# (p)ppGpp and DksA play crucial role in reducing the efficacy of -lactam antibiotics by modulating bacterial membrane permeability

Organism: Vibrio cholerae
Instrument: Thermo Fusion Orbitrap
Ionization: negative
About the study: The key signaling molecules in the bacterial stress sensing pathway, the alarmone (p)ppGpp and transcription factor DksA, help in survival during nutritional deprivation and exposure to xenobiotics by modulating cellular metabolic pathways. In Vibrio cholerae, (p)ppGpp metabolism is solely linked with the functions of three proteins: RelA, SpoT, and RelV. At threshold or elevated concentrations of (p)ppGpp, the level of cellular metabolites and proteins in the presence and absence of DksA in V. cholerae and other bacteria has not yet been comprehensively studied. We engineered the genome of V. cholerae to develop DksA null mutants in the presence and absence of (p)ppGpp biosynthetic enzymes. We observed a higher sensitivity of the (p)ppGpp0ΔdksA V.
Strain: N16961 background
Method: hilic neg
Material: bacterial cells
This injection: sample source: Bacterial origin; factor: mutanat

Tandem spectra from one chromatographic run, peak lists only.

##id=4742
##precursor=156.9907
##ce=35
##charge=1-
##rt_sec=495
#Peak m/z	INTENSITY
59.014	100

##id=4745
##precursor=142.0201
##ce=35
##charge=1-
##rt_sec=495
#Peak m/z	INTENSITY
59.014	100
60.017	19

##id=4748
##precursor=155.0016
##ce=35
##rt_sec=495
#Peak m/z	INTENSITY
59.014	100

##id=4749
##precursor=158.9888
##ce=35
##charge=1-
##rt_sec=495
#Peak m/z	INTENSITY
59.014	100
61.018	6

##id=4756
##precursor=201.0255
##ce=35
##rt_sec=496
#Peak m/z	INTENSITY
50.923	13
59.014	100
61.889	14
110.984	14
150.837	12

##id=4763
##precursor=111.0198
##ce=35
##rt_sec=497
#Peak m/z	INTENSITY
73.897	39
80.997	51
111.019	100

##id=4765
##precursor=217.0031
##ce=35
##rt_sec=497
#Peak m/z	INTENSITY
58.161	8
59.014	100
67.307	8
68.420	9
72.702	9
87.928	9
107.484	9
125.534	9
135.485	9
174.992	32
180.281	10

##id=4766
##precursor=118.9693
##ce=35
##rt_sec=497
#Peak m/z	INTENSITY
59.014	100

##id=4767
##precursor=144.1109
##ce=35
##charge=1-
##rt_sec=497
#Peak m/z	INTENSITY
53.909	14
61.988	100
74.975	21
94.984	18
99.925	17
104.938	15
108.952	16

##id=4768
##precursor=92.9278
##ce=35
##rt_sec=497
#Peak m/z	INTENSITY
58.022	39
59.013	50
59.091	38
64.006	47
65.014	100

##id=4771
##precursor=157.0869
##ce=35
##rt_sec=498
#Peak m/z	INTENSITY
59.014	100

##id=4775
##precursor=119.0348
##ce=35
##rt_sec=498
#Peak m/z	INTENSITY
59.014	100

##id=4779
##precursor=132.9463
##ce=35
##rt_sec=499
#Peak m/z	INTENSITY
59.013	100
78.959	22
88.097	21
126.016	24

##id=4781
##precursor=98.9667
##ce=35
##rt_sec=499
#Peak m/z	INTENSITY
50.427	8
51.342	8
59.014	100
60.993	33
76.360	9
83.349	8

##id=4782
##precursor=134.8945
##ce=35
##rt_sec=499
#Peak m/z	INTENSITY
57.994	41
59.013	63
71.881	53
99.925	75
134.894	100

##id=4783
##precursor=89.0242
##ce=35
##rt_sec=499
#Peak m/z	INTENSITY
57.984	34
81.024	39
87.056	35
89.024	100

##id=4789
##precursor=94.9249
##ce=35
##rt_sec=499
#Peak m/z	INTENSITY
76.969	100

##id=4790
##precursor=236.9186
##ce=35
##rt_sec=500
#Peak m/z	INTENSITY
54.434	32
55.743	34
59.013	100
76.869	36
77.909	45
93.123	38
134.224	40
173.543	81

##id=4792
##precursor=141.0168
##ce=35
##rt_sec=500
#Peak m/z	INTENSITY
59.014	100

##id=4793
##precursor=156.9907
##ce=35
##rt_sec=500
#Peak m/z	INTENSITY
59.014	100

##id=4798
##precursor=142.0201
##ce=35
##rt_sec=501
#Peak m/z	INTENSITY
59.014	100
60.017	19

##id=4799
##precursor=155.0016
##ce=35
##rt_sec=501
#Peak m/z	INTENSITY
59.014	100

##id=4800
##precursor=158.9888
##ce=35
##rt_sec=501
#Peak m/z	INTENSITY
59.014	100
60.017	4
61.018	6

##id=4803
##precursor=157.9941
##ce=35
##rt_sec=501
#Peak m/z	INTENSITY
59.014	100
60.017	29

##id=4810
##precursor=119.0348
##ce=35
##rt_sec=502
#Peak m/z	INTENSITY
59.014	100

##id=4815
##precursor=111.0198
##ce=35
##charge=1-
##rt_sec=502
#Peak m/z	INTENSITY
52.949	34
53.658	40
59.825	38
61.689	46
66.238	39
68.665	34
71.752	35
81.920	33
88.347	40
95.803	36
99.530	36
102.645	36
106.720	39
111.020	100

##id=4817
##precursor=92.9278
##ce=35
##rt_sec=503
#Peak m/z	INTENSITY
57.907	57
57.909	58
59.013	78
65.014	100

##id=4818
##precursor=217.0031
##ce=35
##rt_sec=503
#Peak m/z	INTENSITY
59.014	100
132.969	8
161.945	9
174.992	17

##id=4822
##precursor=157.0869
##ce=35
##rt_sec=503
#Peak m/z	INTENSITY
59.014	100

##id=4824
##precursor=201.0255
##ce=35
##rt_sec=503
#Peak m/z	INTENSITY
54.970	19
59.014	100
149.998	22
191.999	19
